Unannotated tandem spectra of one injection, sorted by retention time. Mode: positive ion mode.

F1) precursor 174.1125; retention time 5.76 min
174.1141	7
156.1019	13
128.1068	12
128.0713	6
100.0754	100
100.0393	4
86.0967	10
86.0604	7
64.9274	4
56.0497	7

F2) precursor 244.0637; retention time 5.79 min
181.0732	100
168.0658	34
163.0634	13
139.0625	46
122.0599	34
108.0805	5
107.0730	39
106.0651	47
92.0497	6
85.0287	9

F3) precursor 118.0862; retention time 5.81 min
118.0859	11
100.0754	25
76.0759	30
72.0444	1
58.0655	100
53.0026	2

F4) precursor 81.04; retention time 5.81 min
54.0343	100
53.9977	41

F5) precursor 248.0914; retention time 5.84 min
161.0617	2
137.0791	3
131.0689	3
130.0501	75
102.0547	16
92.0572	3
91.0543	64
84.0444	100
65.0386	2
56.0497	10

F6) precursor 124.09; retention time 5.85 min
124.0866	100
104.1255	7
96.0442	8
83.0606	11
82.9459	7
53.0352	5

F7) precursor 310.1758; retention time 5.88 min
265.1197	16
248.0904	8
147.0766	12
136.0754	12
130.0501	100
129.0654	13
91.0543	44
84.0445	72
83.0606	6
56.0499	5

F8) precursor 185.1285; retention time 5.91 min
185.1287	23
143.1182	8
126.0914	100
125.1075	16
100.0755	6
98.0600	49
70.0649	11
69.0335	5
68.0496	1

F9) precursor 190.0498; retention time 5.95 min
190.0510	54
162.0547	100
149.0718	18
149.0229	4
134.0477	10
130.0248	5
116.0495	28
98.0601	3
89.0390	21
87.0194	4

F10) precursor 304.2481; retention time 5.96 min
199.1686	13
130.0656	4
111.1165	100
85.0285	4
83.0851	2
71.0492	1
69.0700	78
57.0700	1
55.0544	10
53.0028	6

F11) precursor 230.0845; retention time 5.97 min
212.0764	13
168.0658	33
167.0945	80
152.0710	100
136.0756	31
124.0762	9
122.0960	12
121.0887	14
120.0813	16
106.0646	12

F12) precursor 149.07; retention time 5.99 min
149.0712	100
134.0477	63
125.9977	11
106.0527	28
97.0520	2
79.0418	1
73.0649	1
67.0544	1
62.9295	5
59.0493	1

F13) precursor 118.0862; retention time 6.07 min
118.0859	13
100.0754	28
86.8849	1
76.0759	33
72.0444	1
59.0734	1
58.0655	100

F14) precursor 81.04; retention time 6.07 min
73.0537	2
63.0132	2
54.0342	100
53.9977	40

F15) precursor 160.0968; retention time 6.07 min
160.0965	42
142.0863	92
124.0759	14
100.0754	58
98.0968	10
98.0600	100
96.0807	10
86.0604	26
70.0649	30
69.0335	22

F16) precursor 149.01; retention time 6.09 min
134.0477	100
125.9976	21
121.9667	2
106.0526	45
97.0520	2
79.0418	2
73.0649	2
68.0746	1
67.8811	1
62.9294	11

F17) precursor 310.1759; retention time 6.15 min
265.1198	12
248.0905	8
147.0767	11
136.0754	13
130.0501	100
129.0654	13
91.0543	44
84.0445	73
83.0601	6
56.0499	6

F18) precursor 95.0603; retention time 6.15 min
95.0601	46
68.0496	9
60.0346	2
54.0343	87
53.9978	100

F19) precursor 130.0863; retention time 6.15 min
130.0866	56
112.0757	100
94.0649	5
88.0761	6
84.0809	48
84.0444	30
70.0649	4
58.0655	11
57.0700	7
56.0497	4

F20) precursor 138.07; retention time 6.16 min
116.9501	28
110.0597	100
94.0649	37
63.9263	21

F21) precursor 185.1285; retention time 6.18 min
185.1289	67
170.0800	5
168.1010	4
143.1186	10
139.1824	4
126.0915	100
125.1076	10
108.0804	6
98.0603	56
70.0649	20

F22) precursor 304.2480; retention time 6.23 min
199.1685	13
197.7975	1
153.1045	1
130.0656	6
111.1174	100
85.0285	5
83.0851	2
69.0699	70
55.0546	11
53.0027	6

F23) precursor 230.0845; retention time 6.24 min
212.0754	11
168.0655	27
167.0944	93
152.0709	100
136.0754	20
124.0762	5
122.0971	14
121.0886	13
120.0815	15
106.0650	10

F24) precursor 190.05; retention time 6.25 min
190.0510	34
162.0548	100
157.0589	4
149.0712	16
149.0229	6
134.0595	4
134.0477	3
116.0495	23
108.0634	3
89.0388	17

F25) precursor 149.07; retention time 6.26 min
149.0712	100
134.0477	57
125.9977	15
119.9405	1
110.9654	1
106.0527	26
73.0649	2
65.0386	1
62.9293	8
59.0493	1

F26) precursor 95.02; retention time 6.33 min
68.0496	8
54.0343	82
53.9978	100

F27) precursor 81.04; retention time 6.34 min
54.0343	100
53.9977	39

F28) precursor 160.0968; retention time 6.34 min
160.0965	49
142.0864	100
124.0761	19
100.0755	76
98.0960	9
98.0601	94
96.0810	13
86.0604	28
70.0650	33
69.0336	28

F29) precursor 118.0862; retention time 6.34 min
118.0860	26
100.0754	27
76.0760	30
59.0730	6
58.0656	100
53.0026	1

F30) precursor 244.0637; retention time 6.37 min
226.1817	6
181.0730	100
168.0654	40
163.0636	20
139.0623	46
122.0596	32
107.0729	40
106.0649	49
85.0285	21
81.0336	4

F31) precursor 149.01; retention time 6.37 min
134.0475	100
125.9977	57
106.0525	42
93.0104	3
73.0643	4
72.0177	2
62.9295	23

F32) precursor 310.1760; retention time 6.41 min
265.1199	13
248.0905	7
247.1078	5
147.0769	10
136.0754	12
130.0501	100
129.0653	13
91.0543	43
84.0444	68
83.0599	7

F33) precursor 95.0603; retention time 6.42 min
95.0600	36
68.0496	4
54.0342	79
53.9977	100

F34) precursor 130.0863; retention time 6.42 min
130.0867	69
112.0758	100
94.1220	6
84.0809	68
84.0444	12
70.0654	6
67.0544	8
58.0655	12
57.0700	15
52.0801	5

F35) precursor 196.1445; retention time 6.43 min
169.1325	70
110.8635	4
100.0754	100
98.9839	18

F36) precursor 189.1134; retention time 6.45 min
189.1128	78
154.1610	4
148.0871	40
123.9648	6
107.0603	100
106.9039	18
66.0340	43
64.9273	4
62.9819	9

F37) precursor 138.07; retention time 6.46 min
110.0597	100
94.0649	50

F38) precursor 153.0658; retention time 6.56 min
153.0668	100
126.0554	21
110.0599	19
108.0442	9
96.0445	8
92.0498	23
80.0491	6
78.0337	3
67.0414	3
53.0389	5

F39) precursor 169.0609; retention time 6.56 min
169.0598	26
125.0706	24
123.0548	100
105.0365	29
100.0754	11
97.0757	23
96.0683	15
95.0600	16
89.0420	13
81.0447	7

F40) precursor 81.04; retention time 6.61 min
57.0716	2
54.0343	100
53.9978	41

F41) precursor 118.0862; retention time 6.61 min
118.0858	53
107.1213	1
100.0754	24
76.0758	32
72.0810	1
72.0444	2
59.0730	11
58.0655	100
53.0022	1

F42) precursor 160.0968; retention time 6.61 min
160.0964	52
142.0863	95
124.0756	15
101.0597	8
100.0753	64
98.0969	12
98.0599	100
86.0603	26
70.0655	28
69.0334	30

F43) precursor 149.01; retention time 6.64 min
134.0477	24
125.9976	100
121.9666	7
106.0525	5
73.0649	6
67.0543	5
62.9294	53
55.9063	4

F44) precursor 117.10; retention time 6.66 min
117.1026	28
100.0755	71
74.0964	100
72.0445	64
59.0493	7

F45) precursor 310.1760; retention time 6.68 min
265.1201	14
248.0896	8
247.1074	5
147.0766	9
136.0753	14
130.0500	100
129.0653	14
91.0543	44
84.0444	69
83.0599	6

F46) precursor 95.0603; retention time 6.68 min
95.0599	29
93.0895	2
68.0496	3
67.0293	2
55.0418	2
54.0342	90
53.9977	100

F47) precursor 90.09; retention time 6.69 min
90.0913	50
74.4759	2
72.0805	100
70.0649	10
63.2993	2
53.6266	2

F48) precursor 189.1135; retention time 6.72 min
189.1127	89
175.8948	3
170.8801	2
148.0866	47
107.0604	100
106.9039	3
83.9567	2
66.0340	47
64.9273	3
62.9818	8

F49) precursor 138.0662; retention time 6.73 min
110.0717	42
110.0596	100
94.0657	60

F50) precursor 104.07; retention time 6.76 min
104.0701	20
86.0596	34
62.0601	100
60.0809	98
58.0655	38

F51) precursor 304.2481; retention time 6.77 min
265.1202	1
199.1682	11
130.0656	2
111.1174	100
83.0857	3
69.0699	66
55.0547	9
53.0026	4

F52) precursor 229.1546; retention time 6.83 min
229.1583	100
142.0868	26
114.0552	3
96.0808	5
75.9131	3
70.0650	59
60.0809	5
58.0654	6
55.0182	3

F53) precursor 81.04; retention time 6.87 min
66.0686	2
56.9332	2
54.0342	100
53.9977	43

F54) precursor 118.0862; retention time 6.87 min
118.0859	71
100.0755	22
76.0760	25
74.0963	1
72.0444	1
59.0731	16
59.0493	1
58.0656	100

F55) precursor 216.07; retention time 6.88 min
216.0698	50
175.0482	12
151.0989	33
150.0932	4
137.0834	100
136.0751	38
122.0971	3
109.0892	16
108.0805	44
94.0657	11

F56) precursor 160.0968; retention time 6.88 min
160.0964	68
142.0862	100
124.0761	17
100.0753	63
98.0969	12
98.0600	99
86.0603	30
70.0648	31
69.0335	21
56.0497	6

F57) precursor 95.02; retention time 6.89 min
69.9327	1
68.0496	3
67.0293	2
54.9807	1
54.0343	79
53.9978	100

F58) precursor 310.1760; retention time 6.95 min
265.1194	15
248.0899	8
147.0765	11
136.0751	12
130.0500	100
129.0653	15
91.0542	38
84.0444	69
83.0606	7
56.0497	6

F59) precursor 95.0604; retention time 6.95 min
95.0599	26
68.0496	4
67.0294	4
54.0342	91
53.9977	100

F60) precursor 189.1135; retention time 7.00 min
189.1128	72
148.0869	44
130.0262	1
107.0605	100
106.9039	2
90.0352	1
87.0187	1
66.0341	47
64.9273	3

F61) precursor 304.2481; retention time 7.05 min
199.1691	9
147.0768	2
130.0656	2
130.0501	5
111.1173	100
84.0444	5
83.0858	2
69.0699	71
55.0546	10
53.0026	5

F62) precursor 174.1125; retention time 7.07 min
156.1017	49
146.0600	16
128.1068	21
100.0753	100
100.0393	21
90.0547	27
86.0966	40
85.0650	13
72.0444	14
57.0700	26

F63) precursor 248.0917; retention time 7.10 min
231.1429	5
137.0787	4
131.0686	5
130.0500	85
102.0547	13
92.0579	5
91.0543	77
84.0444	100
65.0387	6
56.0499	9

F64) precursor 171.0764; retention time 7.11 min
153.1028	1
130.0502	53
125.1076	3
116.0579	3
109.0764	1
105.0365	1
96.0683	4
95.0601	4
84.0444	100
56.0498	10

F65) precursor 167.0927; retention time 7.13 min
167.0926	63
150.0566	1
149.1075	2
140.0821	2
139.0982	35
122.0715	31
86.0604	4
81.0446	100
54.0342	12
52.0185	1

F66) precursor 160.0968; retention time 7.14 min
160.0965	38
142.0864	99
124.0760	14
100.0755	9
98.0968	9
98.0601	100
96.0809	9
86.0603	28
70.0650	32
69.0335	29

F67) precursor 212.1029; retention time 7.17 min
170.0925	20
166.0974	59
124.0868	100
123.0107	22
109.0764	44
96.0685	17
83.0601	20
72.0811	16
70.0650	29
58.0656	24

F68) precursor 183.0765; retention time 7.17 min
183.0773	93
123.0549	100
122.0469	7
107.0606	21
98.9842	6
96.0684	8
96.0443	5
95.0602	15
68.0496	4
54.0342	5

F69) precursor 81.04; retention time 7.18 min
65.0934	1
54.0343	100
53.9977	35

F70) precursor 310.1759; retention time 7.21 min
265.1195	10
248.0902	7
147.0769	9
136.0753	14
130.0501	100
129.0654	13
91.0543	44
85.0286	22
84.0445	69
83.0600	6

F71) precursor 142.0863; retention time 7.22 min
142.0865	100
101.0790	8
100.0755	18
96.0809	70
86.0596	3
82.0652	3
72.0805	11
69.0699	8
68.0497	59
56.0497	6

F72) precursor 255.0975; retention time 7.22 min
150.0915	7
130.0500	80
129.0654	7
126.0552	13
109.0287	41
84.0444	100
83.0606	6
81.0336	51
56.0498	9
53.0390	11

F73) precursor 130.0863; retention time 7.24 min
130.0865	88
112.0756	100
95.0495	7
84.0810	54
84.0444	14
70.0649	6
69.0700	26
67.0545	37
58.0655	18
56.0497	6

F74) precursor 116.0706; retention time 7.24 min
116.0710	100
99.0438	18
98.0601	42
71.0493	52
70.0651	32
57.0338	13
56.0497	3
55.0544	15
55.0180	38
53.0385	2

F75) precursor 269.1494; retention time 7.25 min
269.1490	34
252.1235	4
182.0457	1
169.1330	48
153.0542	1
100.0754	100
84.0810	4
72.0445	9
67.0544	2
58.0655	4

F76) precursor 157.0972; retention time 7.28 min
157.0977	6
116.0709	100
115.0870	4
99.0437	4
98.0601	20
71.0491	9
70.0655	14
57.0336	4
55.0546	6
55.0183	14

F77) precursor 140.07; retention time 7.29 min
140.0712	89
125.0466	100
122.0435	47
98.9839	4
97.0521	6
96.0443	25
95.0598	9
94.0484	14
70.0655	4
68.0496	4

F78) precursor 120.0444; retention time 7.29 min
120.0440	79
110.0597	2
92.0497	100
65.0388	67
53.9800	1
52.0185	1
50.0181	1

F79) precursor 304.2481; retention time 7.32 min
199.1680	14
147.0768	4
130.0654	38
111.1173	100
91.0542	11
85.0285	9
84.0444	4
69.0699	72
55.0547	11
53.0026	4

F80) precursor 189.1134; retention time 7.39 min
189.1130	76
182.9905	3
157.0608	3
148.0872	44
123.9649	13
107.0604	100
79.0544	3
66.0341	43
64.9273	14
62.9819	4

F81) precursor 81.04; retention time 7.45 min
54.0343	100
53.9978	46

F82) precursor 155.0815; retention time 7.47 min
155.0816	19
137.0712	61
114.0912	5
114.0668	4
109.0762	13
95.0600	100
91.0213	2
68.0496	9
54.0341	3

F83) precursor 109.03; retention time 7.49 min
109.0320	39
80.1156	3
65.0058	56
62.9900	100

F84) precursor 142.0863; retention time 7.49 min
142.0865	100
114.0540	3
100.0754	8
97.0883	1
96.0809	60
82.0652	3
70.0654	1
68.0497	75
56.0499	4
55.0546	1

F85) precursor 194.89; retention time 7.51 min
120.0439	100
110.0596	1
92.0497	33
65.0387	17

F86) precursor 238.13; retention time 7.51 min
214.8947	58
203.0912	2
201.8751	3
197.0685	2
196.8850	2
191.8782	100
173.8676	4
117.0546	16
64.9275	52
57.0336	2

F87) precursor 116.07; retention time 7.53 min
116.0710	100
98.0602	50
74.0601	2
72.0810	4
71.0491	15
70.0650	39
57.0336	7
56.0497	3
55.0547	15
55.0183	43

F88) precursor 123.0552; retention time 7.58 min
123.0547	100
96.0442	9
95.0601	33
82.0285	2
68.0496	5
57.0038	1
55.0182	3
54.0344	26
53.0026	1

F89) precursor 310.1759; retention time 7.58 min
265.1161	8
142.0862	42
136.0754	16
130.0499	100
96.0808	9
91.0544	36
85.0286	34
84.0443	70
83.0606	6
68.0496	9

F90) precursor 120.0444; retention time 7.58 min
120.0439	74
110.0597	3
102.0919	3
99.0652	2
92.0496	100
84.9171	2
74.0601	2
65.0387	63

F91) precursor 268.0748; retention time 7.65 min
268.0761	11
181.0432	100
179.0269	3
166.0202	16
148.0630	15
138.0247	8
133.0394	8
123.0678	4
111.0133	2
88.0394	9

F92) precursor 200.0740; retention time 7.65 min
200.0730	3
172.0907	3
169.0726	1
157.0682	1
137.0836	100
136.0749	2
109.0883	14
108.0805	34
94.0650	12

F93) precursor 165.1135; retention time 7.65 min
165.1130	27
148.0868	54
124.0866	63
124.0395	3
107.0603	100
95.0600	3
84.0444	4
83.0605	16
83.0491	4
66.0340	44

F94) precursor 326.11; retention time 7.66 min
326.1129	100
309.0866	26
281.0918	10
278.8127	15
197.0371	11
189.8824	31
187.8830	17
169.0580	5
123.0521	5
62.9293	14

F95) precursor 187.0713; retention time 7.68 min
187.0723	82
169.0602	52
141.0655	100
125.0707	46
123.0549	35
97.0758	49
96.0684	53
95.0602	49
84.0444	9
81.0449	7

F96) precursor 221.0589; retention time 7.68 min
179.0498	13
164.0372	42
146.0268	13
122.0266	100
118.0324	14
117.0544	50
105.0003	15
88.0393	21
76.0218	71
58.9952	41

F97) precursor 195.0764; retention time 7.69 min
195.0766	2
154.0606	16
125.0705	2
120.0439	100
112.0509	9
95.0240	6
92.0496	34
89.0595	6
68.0129	4
65.0387	17

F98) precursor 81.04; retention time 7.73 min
58.8900	2
54.0343	100
53.9978	43

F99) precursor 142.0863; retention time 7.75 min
142.0865	100
114.0553	4
100.0754	4
96.0810	67
86.0596	1
82.0652	1
70.0649	1
68.0498	79
56.0499	5
55.0543	1

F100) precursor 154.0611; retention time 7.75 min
154.0613	100
136.0756	13
136.0500	43
112.0500	99
110.0717	2
108.0804	2
108.0442	4
95.0242	68
69.0451	9
68.0131	50

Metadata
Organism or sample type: Homo sapiens
Instrument: Q Exactive
Study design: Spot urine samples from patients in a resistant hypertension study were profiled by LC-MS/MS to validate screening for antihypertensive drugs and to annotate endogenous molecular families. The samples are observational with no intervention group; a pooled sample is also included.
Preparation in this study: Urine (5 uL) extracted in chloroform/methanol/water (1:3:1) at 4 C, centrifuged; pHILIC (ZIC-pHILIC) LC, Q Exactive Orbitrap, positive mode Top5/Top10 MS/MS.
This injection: material: urine; smoking: NonSmoker; method: pHILIC, Q Exactive, positive mode MS/MS; extract: chloroform/methanol/water (1:3:1); clinical group: resistant hypertension patients
Title: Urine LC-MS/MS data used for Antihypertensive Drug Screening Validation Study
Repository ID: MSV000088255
